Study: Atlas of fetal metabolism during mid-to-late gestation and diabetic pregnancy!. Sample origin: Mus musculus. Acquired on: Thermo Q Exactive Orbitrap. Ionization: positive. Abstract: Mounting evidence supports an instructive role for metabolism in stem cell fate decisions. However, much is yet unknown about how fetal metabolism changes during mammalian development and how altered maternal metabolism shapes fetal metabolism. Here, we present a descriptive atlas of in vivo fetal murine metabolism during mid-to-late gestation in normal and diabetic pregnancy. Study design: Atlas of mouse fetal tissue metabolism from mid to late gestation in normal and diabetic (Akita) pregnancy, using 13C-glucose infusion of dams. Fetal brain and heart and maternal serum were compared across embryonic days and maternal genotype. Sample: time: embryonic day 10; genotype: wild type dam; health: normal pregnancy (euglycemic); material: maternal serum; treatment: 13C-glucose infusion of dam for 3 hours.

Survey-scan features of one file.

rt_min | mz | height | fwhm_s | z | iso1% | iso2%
6.19 | 236.0724 | 3.5e4 | 57 | - | - | -
6.19 | 261.1202 | 3.1e4 | 51 | - | - | -
6.19 | 364.0912 | 3.1e4 | 16 | - | - | -
6.19 | 170.0696 | 2.8e4 | 57 | - | - | -
6.19 | 266.1227 | 2.7e4 | 82 | - | - | -
6.19 | 872.0253 | 2.6e4 | 35 | - | - | -
6.19 | 97.9916 | 2.4e4 | 73 | - | - | -
6.19 | 366.1292 | 2.4e4 | 16 | - | - | -
6.24 | 162.0905 | 2.4e5 | 16 | - | - | -
6.24 | 162.1054 | 1.9e5 | 23 | - | - | -
6.24 | 160.1117 | 1.4e5 | 16 | - | - | -
6.24 | 232.1173 | 1.3e5 | 19 | - | - | -
6.24 | 160.0790 | 9.8e4 | 19 | - | - | -
6.24 | 970.1430 | 8.3e4 | 41 | 3 | 180 | -
6.24 | 139.0176 | 7.5e4 | 82 | - | - | -
6.24 | 968.4735 | 6.9e4 | 22 | - | - | -
6.24 | 875.5327 | 6.3e4 | 32 | 2 | 159 | -
6.24 | 971.7024 | 6.2e4 | 35 | 3 | 128 | -
6.24 | 968.9168 | 5.9e4 | 26 | 1 | 42 | -
6.24 | 365.1730 | 5.2e4 | 19 | - | - | -
6.24 | 123.0403 | 5.2e4 | 107 | - | - | -
6.24 | 182.0529 | 4.9e4 | 29 | - | - | -
6.24 | 972.1459 | 4.7e4 | 26 | - | - | -
6.24 | 122.0665 | 4.3e4 | 19 | - | - | -
6.24 | 873.6296 | 4.2e4 | 22 | 2 | 109 | -
6.24 | 239.0884 | 2.5e4 | 19 | - | - | -
6.24 | 190.1433 | 2.1e4 | 28 | - | - | -
6.24 | 146.1648 | 1.9e4 | 38 | - | - | -
6.30 | 201.1229 | 1.7e5 | 23 | - | - | -
6.30 | 194.1172 | 1.0e5 | 368 | - | - | -
6.30 | 188.0347 | 1.0e5 | 19 | - | - | -
6.30 | 163.1092 | 9.2e4 | 19 | - | - | -
6.30 | 217.1064 | 8.0e4 | 41 | - | - | -
6.30 | 876.4343 | 7.3e4 | 32 | - | - | -
6.30 | 875.4312 | 5.7e4 | 29 | - | - | -
6.30 | 874.2324 | 5.0e4 | 32 | 2 | 93 | -
6.30 | 161.1300 | 4.9e4 | 23 | - | - | -
6.30 | 332.1440 | 4.5e4 | 23 | - | - | -
6.30 | 968.2523 | 4.1e4 | 29 | - | - | -
6.30 | 656.1674 | 3.8e4 | 57 | - | - | -
6.30 | 116.1434 | 3.6e4 | 23 | - | - | -
6.30 | 445.1638 | 3.3e4 | 35 | - | - | -
6.30 | 382.1993 | 3.2e4 | 22 | - | - | -
6.30 | 202.0818 | 1.9e4 | 13 | - | - | -
6.30 | 633.2018 | 1.8e4 | 16 | - | - | -
6.30 | 151.1114 | 1.7e4 | 57 | - | - | -
6.35 | 203.1386 | 2.2e5 | 19 | - | - | -
6.35 | 144.9818 | 2.0e5 | 94 | - | - | -
6.35 | 162.1047 | 1.8e5 | 23 | - | - | -
6.35 | 162.0585 | 1.7e5 | 19 | - | - | -
6.35 | 162.1064 | 1.6e5 | 16 | - | - | -
6.35 | 875.7330 | 1.2e5 | 16 | 2 | 81 | -
6.35 | 289.0459 | 1.1e5 | 19 | - | - | -
6.35 | 971.2545 | 7.6e4 | 19 | 3 | 91 | -
6.35 | 175.1327 | 7.0e4 | 26 | - | - | -
6.35 | 213.0632 | 6.8e4 | 22 | - | - | -
6.35 | 175.0837 | 6.6e4 | 19 | - | - | -
6.35 | 175.0454 | 5.9e4 | 19 | - | - | -
6.35 | 162.0864 | 5.8e4 | 26 | - | - | -
6.35 | 873.8283 | 5.5e4 | 26 | 2 | 78 | -
6.35 | 162.1263 | 5.2e4 | 16 | - | - | -
6.35 | 162.0963 | 5.1e4 | 16 | - | - | -
6.35 | 973.3696 | 4.9e4 | 16 | 3 | 106 | -
6.35 | 162.0830 | 4.3e4 | 26 | - | - | -
6.35 | 206.0443 | 3.9e4 | 39 | - | - | -
6.35 | 344.1329 | 3.5e4 | 19 | - | - | -
6.35 | 162.0998 | 3.4e4 | 19 | - | - | -
6.35 | 873.2293 | 3.2e4 | 26 | - | - | -
6.35 | 377.1401 | 3.0e4 | 13 | - | - | -
6.35 | 781.2201 | 3.0e4 | 16 | - | - | -
6.35 | 248.0194 | 3.0e4 | 19 | - | - | -
6.35 | 873.9316 | 2.9e4 | 35 | - | - | -
6.35 | 160.1604 | 2.7e4 | 16 | - | - | -
6.35 | 455.0680 | 2.7e4 | 26 | - | - | -
6.35 | 150.0758 | 2.5e4 | 29 | - | - | -
6.35 | 149.0263 | 2.2e4 | 19 | - | - | -
6.41 | 144.1016 | 2.4e5 | 26 | - | - | -
6.41 | 160.1876 | 9.9e4 | 19 | - | - | -
6.41 | 247.1282 | 9.4e4 | 19 | - | - | -
6.41 | 160.1090 | 8.8e4 | 23 | - | - | -
6.41 | 146.9800 | 8.5e4 | 98 | - | - | -
6.41 | 386.1943 | 8.0e4 | 19 | - | - | -
6.41 | 971.3674 | 6.3e4 | 32 | - | - | -
6.41 | 875.6320 | 6.3e4 | 29 | 2 | 157 | -
6.41 | 176.1048 | 6.1e4 | 19 | - | - | -
6.41 | 790.2752 | 5.9e4 | 19 | - | - | -
6.41 | 876.8357 | 4.4e4 | 29 | - | - | -
6.41 | 112.0758 | 4.3e4 | 26 | - | - | -
6.41 | 873.5268 | 3.6e4 | 26 | 2 | 113 | -
6.41 | 385.1276 | 3.0e4 | 16 | - | - | -
6.41 | 796.5774 | 2.9e4 | 13 | - | - | -
6.41 | 141.1132 | 1.9e4 | 19 | - | - | -
6.46 | 315.1574 | 3.1e5 | 29 | 1 | 11 | -
6.46 | 719.2380 | 1.3e5 | 19 | 1 | 42 | -
6.46 | 875.9339 | 1.1e5 | 22 | 1 | 28 | -
6.46 | 230.1018 | 1.1e5 | 29 | - | - | -
6.46 | 313.9908 | 7.8e4 | 28 | - | - | -
6.46 | 175.0812 | 7.7e4 | 16 | - | - | -
6.46 | 968.3628 | 4.7e4 | 39 | - | - | -
6.46 | 875.0310 | 4.2e4 | 32 | - | - | -
6.46 | 503.0968 | 3.9e4 | 19 | - | - | -
6.46 | 318.9869 | 3.6e4 | 16 | - | - | -
6.46 | 147.0220 | 3.6e4 | 23 | - | - | -
6.46 | 154.0440 | 3.3e4 | 61 | - | - | -
6.46 | 104.0427 | 3.2e4 | 29 | - | - | -
6.46 | 973.5932 | 3.0e4 | 19 | - | - | -
6.46 | 104.0993 | 2.8e4 | 23 | - | - | -
6.46 | 525.0782 | 2.2e4 | 16 | - | - | -
6.46 | 276.1547 | 2.2e4 | 16 | - | - | -
6.51 | 158.1174 | 1.6e5 | 26 | - | - | -
6.51 | 301.0006 | 1.6e5 | 19 | - | - | -
6.51 | 333.0353 | 1.5e5 | 25 | - | - | -
6.51 | 876.3346 | 9.6e4 | 26 | - | - | -
6.51 | 276.1950 | 6.9e4 | 131 | - | - | -
6.51 | 276.1433 | 6.7e4 | 19 | - | - | -
6.51 | 342.2013 | 5.7e4 | 19 | - | - | -
6.51 | 164.0665 | 5.4e4 | 45 | - | - | -
6.51 | 460.0367 | 3.1e4 | 16 | - | - | -
6.51 | 274.1099 | 3.0e4 | 19 | - | - | -
6.51 | 395.0724 | 3.0e4 | 16 | - | - | -
6.57 | 419.1371 | 1.1e5 | 19 | 1 | 17 | -
6.57 | 163.0532 | 7.8e4 | 103 | - | - | -
6.57 | 192.1227 | 3.3e4 | 23 | - | - | -
6.57 | 332.0379 | 2.9e4 | 16 | - | - | -
6.57 | 291.0113 | 2.7e4 | 22 | - | - | -
6.57 | 174.0329 | 2.5e4 | 22 | - | - | -
6.62 | 257.0737 | 1.3e5 | 19 | - | - | -
6.62 | 755.2144 | 1.1e5 | 16 | 1 | 46 | -
6.62 | 185.0554 | 8.9e4 | 16 | - | - | -
6.62 | 446.1788 | 8.3e4 | 19 | - | - | -
6.62 | 262.1280 | 8.1e4 | 19 | - | - | -
6.62 | 247.0572 | 4.9e4 | 19 | - | - | -
6.62 | 334.1387 | 2.4e4 | 13 | - | - | -
6.62 | 129.0657 | 2.0e4 | 13 | - | - | -
6.62 | 230.1211 | 1.9e4 | 32 | - | - | -
6.68 | 332.9815 | 2.4e5 | 25 | - | - | -
6.68 | 334.9784 | 2.1e5 | 25 | 1 | 15 | 51
6.68 | 259.0918 | 2.1e5 | 19 | 1 | 20 | -
6.68 | 234.9989 | 1.9e5 | 15 | - | - | -
6.68 | 235.1042 | 1.8e5 | 31 | - | - | -
6.68 | 361.1706 | 9.9e4 | 22 | - | - | -
6.68 | 757.0139 | 5.9e4 | 18 | - | - | -
6.68 | 759.0115 | 4.7e4 | 18 | - | - | -
6.68 | 351.1575 | 4.0e4 | 15 | - | - | -
6.68 | 186.0619 | 4.0e4 | 12 | - | - | -
6.68 | 973.4815 | 3.3e4 | 28 | - | - | -
6.68 | 123.0551 | 2.2e4 | 70 | - | - | -
6.68 | 257.2662 | 2.0e4 | 19 | - | - | -
6.68 | 156.1017 | 1.8e4 | 16 | - | - | -
6.73 | 236.0893 | 3.2e5 | 24 | - | - | -
6.73 | 327.9855 | 2.3e5 | 25 | - | - | -
6.73 | 205.0677 | 1.6e5 | 31 | - | - | -
6.73 | 389.1154 | 1.5e5 | 18 | - | - | -
6.73 | 256.1648 | 1.2e5 | 53 | - | - | -
6.73 | 199.0362 | 1.2e5 | 25 | - | - | -
6.73 | 102.1280 | 1.2e5 | 28 | - | - | -
6.73 | 248.1121 | 1.1e5 | 21 | - | - | -
6.73 | 413.0960 | 1.0e5 | 28 | - | - | -
6.73 | 329.9825 | 8.8e4 | 18 | - | - | -
6.73 | 176.1277 | 8.3e4 | 24 | - | - | -
6.73 | 240.1416 | 7.3e4 | 53 | - | - | -
6.73 | 168.0765 | 7.3e4 | 27 | - | - | -
6.73 | 373.9331 | 5.5e4 | 19 | - | - | -
6.73 | 371.9350 | 5.5e4 | 15 | - | - | -
6.73 | 238.0914 | 5.0e4 | 12 | - | - | -
6.73 | 173.0806 | 4.6e4 | 18 | - | - | -
6.73 | 674.1329 | 3.4e4 | 34 | - | - | -
6.73 | 338.9745 | 3.2e4 | 22 | - | - | -
6.73 | 383.2029 | 2.7e4 | 12 | - | - | -
6.73 | 216.0627 | 2.7e4 | 19 | - | - | -
6.78 | 235.1337 | 2.9e5 | 18 | - | - | -
6.78 | 217.0813 | 1.8e5 | 27 | - | - | -
6.78 | 160.0600 | 1.7e5 | 27 | - | - | -
6.78 | 189.0866 | 1.4e5 | 31 | - | - | -
6.78 | 367.1337 | 1.4e5 | 24 | - | - | -
6.78 | 219.0970 | 1.4e5 | 43 | - | - | -
6.78 | 235.0759 | 1.3e5 | 24 | - | - | -
6.78 | 76.0398 | 1.2e5 | 27 | - | - | -
6.78 | 256.1019 | 1.0e5 | 21 | - | - | -
6.78 | 189.1061 | 9.3e4 | 21 | - | - | -
6.78 | 313.0687 | 8.6e4 | 15 | - | - | -
6.78 | 165.0755 | 8.2e4 | 15 | - | - | -
6.78 | 313.9824 | 7.7e4 | 12 | - | - | -
6.78 | 264.1072 | 6.4e4 | 24 | - | - | -
6.78 | 450.0520 | 5.4e4 | 24 | - | - | -
6.78 | 326.9877 | 4.8e4 | 18 | - | - | -
6.78 | 244.1173 | 4.0e4 | 22 | - | - | -
6.78 | 209.0917 | 3.6e4 | 15 | - | - | -
6.78 | 349.1167 | 3.5e4 | 18 | - | - | -
6.78 | 248.0583 | 3.4e4 | 12 | - | - | -
6.82 | 285.1276 | 3.2e5 | 21 | 1 | 22 | 23
6.82 | 235.1306 | 2.7e5 | 24 | - | - | -
6.82 | 200.1123 | 2.4e5 | 18 | - | - | -
6.82 | 176.0775 | 2.4e5 | 18 | - | - | -
6.82 | 212.1288 | 2.2e5 | 27 | - | - | -
6.82 | 116.0455 | 1.8e5 | 12 | - | - | -
6.82 | 198.1701 | 1.5e5 | 18 | - | - | -
6.82 | 146.0597 | 8.1e4 | 15 | - | - | -
6.82 | 263.0684 | 7.8e4 | 18 | - | - | -
6.82 | 257.1488 | 4.3e4 | 62 | - | - | -
